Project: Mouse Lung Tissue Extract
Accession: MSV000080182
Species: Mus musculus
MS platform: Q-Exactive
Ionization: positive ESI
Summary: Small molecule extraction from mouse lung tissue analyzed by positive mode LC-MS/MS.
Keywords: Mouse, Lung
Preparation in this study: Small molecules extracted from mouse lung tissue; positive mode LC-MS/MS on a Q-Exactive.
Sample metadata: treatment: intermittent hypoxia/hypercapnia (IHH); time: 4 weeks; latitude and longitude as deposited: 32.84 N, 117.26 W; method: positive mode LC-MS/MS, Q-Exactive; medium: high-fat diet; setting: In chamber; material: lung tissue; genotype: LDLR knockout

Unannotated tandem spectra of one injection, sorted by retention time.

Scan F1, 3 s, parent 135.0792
m/e = 79.0542,83.0239,84.0320,91.0542,93.0447,93.0697,94.0526,95.0549,95.0610,135.0794
Abund = 21,27,125,39,1000,35,646,45,33,516

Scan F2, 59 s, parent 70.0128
m/e = 56.9652,58.5050,67.5102
Abund = 1000,33,234

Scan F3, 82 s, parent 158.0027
m/e = 55.9349,97.0076,106.9919,113.9638,125.0027,128.9509,131.9744,135.9455,146.9614,153.9559
Abund = 258,364,324,262,1000,295,185,153,286,155

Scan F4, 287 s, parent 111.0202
m/e = 56.9652,79.0181,87.0041,88.0043,89.0019,96.0092,97.0096,98.0072,106.0148,107.0127
Abund = 40,31,425,1000,482,65,798,387,60,28

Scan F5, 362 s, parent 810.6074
m/e = 60.0812,86.0965,124.9999,146.9819,184.0735,185.0771
Abund = 21,145,47,133,1000,51

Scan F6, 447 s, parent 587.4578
m/e = 57.0705,71.0862,81.0706,91.9275,261.0837,437.3228,551.5135
Abund = 763,764,741,805,714,793,1000

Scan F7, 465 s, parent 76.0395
m/e = 57.0535,58.0295,58.0656,59.0370,76.0395
Abund = 20,31,168,1000,424

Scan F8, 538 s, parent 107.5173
m/e = 67.0551,67.9352,72.9381,77.0019,79.0550,85.0068,86.0064,88.0043,95.0116,97.0093
Abund = 36,190,29,35,28,65,1000,48,185,122
